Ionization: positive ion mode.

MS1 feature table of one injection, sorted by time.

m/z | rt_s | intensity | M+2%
391.244 | 331 | 3.0e3 | -
126.990 | 332 | 5.3e3 | -
318.300 | 332 | 7.2e3 | -
459.376 | 332 | 6.9e3 | -
82.015 | 332 | 5.7e3 | -
256.168 | 333 | 8.3e3 | -
273.951 | 333 | 2.9e3 | -
255.945 | 333 | 1.2e4 | -
225.911 | 334 | 4.0e3 | -
760.580 | 334 | 3.7e3 | -
149.082 | 334 | 3.1e3 | -
627.534 | 334 | 4.6e3 | -
605.544 | 334 | 5.3e3 | -
177.954 | 334 | 3.9e3 | -
790.555 | 334 | 2.9e3 | -
257.975 | 335 | 3.4e3 | -
455.385 | 335 | 9.3e3 | -
290.945 | 335 | 3.6e3 | -
301.076 | 335 | 3.7e3 | -
218.151 | 336 | 5.2e3 | -
257.979 | 336 | 3.2e3 | -
278.027 | 336 | 3.2e3 | -
282.907 | 336 | 4.1e3 | -
272.933 | 336 | 8.3e3 | -
175.133 | 336 | 6.6e3 | -
375.217 | 337 | 3.1e3 | -
382.317 | 337 | 1.4e4 | 4
256.958 | 337 | 3.3e3 | -
255.942 | 337 | 1.1e4 | -
605.544 | 338 | 5.1e3 | -
321.131 | 338 | 3.2e3 | -
603.528 | 338 | 3.2e3 | -
319.161 | 338 | 4.0e3 | -
236.999 | 339 | 5.1e3 | -
245.189 | 339 | 2.9e3 | -
303.193 | 339 | 2.9e3 | -
357.277 | 339 | 2.8e3 | -
350.254 | 340 | 4.9e3 | -
603.538 | 340 | 3.3e3 | -
282.903 | 341 | 3.9e3 | -
384.294 | 341 | 3.3e3 | -
325.199 | 341 | 5.5e3 | -
147.035 | 341 | 4.5e3 | -
239.966 | 341 | 9.3e3 | -
255.945 | 342 | 1.2e4 | -
266.284 | 342 | 5.7e3 | -
256.954 | 342 | 3.7e3 | -
177.951 | 342 | 3.3e3 | -
284.295 | 343 | 1.3e4 | -
300.290 | 343 | 8.0e3 | -
282.907 | 343 | 4.2e3 | -
322.272 | 343 | 3.8e3 | -
485.332 | 343 | 5.2e3 | -
262.143 | 344 | 3.9e3 | -
217.104 | 344 | 3.5e3 | -
351.337 | 344 | 4.9e3 | -
441.207 | 344 | 2.9e3 | -
225.911 | 344 | 4.5e3 | -
273.166 | 344 | 4.4e3 | -
373.314 | 345 | 3.4e3 | -
625.243 | 345 | 3.0e3 | -
416.335 | 345 | 5.5e3 | -
217.101 | 345 | 3.3e3 | -
126.993 | 346 | 5.3e3 | -
242.285 | 346 | 6.8e3 | -
325.197 | 347 | 8.8e3 | 11
272.933 | 347 | 8.2e3 | -
603.532 | 347 | 3.4e3 | -
237.002 | 347 | 4.5e3 | -
218.151 | 348 | 5.4e3 | -
372.310 | 348 | 1.7e4 | -
258.278 | 348 | 8.6e3 | -
304.299 | 349 | 1.0e4 | -
282.907 | 349 | 4.0e3 | -
177.954 | 349 | 3.3e3 | -
273.951 | 349 | 2.9e3 | -
237.002 | 350 | 4.5e3 | -
256.299 | 350 | 5.2e3 | -
300.221 | 350 | 1.4e4 | -
322.295 | 351 | 5.4e3 | -
165.989 | 351 | 3.8e3 | -
265.216 | 351 | 6.0e3 | -
343.244 | 352 | 1.5e4 | -
527.130 | 352 | 1.1e4 | 13
325.198 | 352 | 1.1e4 | -
321.262 | 352 | 8.6e3 | -
387.271 | 352 | 2.9e3 | -
511.155 | 352 | 1.5e4 | 6
512.158 | 352 | 4.0e3 | -
415.351 | 352 | 1.1e4 | -
393.359 | 353 | 1.3e4 | -
355.208 | 353 | 6.2e3 | -
126.991 | 353 | 5.0e3 | -
218.148 | 353 | 4.9e3 | -
279.233 | 353 | 3.7e3 | -
239.966 | 354 | 8.8e3 | -
236.999 | 354 | 4.2e3 | -
176.555 | 354 | 3.3e3 | -
442.351 | 355 | 7.3e3 | -
291.196 | 355 | 6.9e3 | -
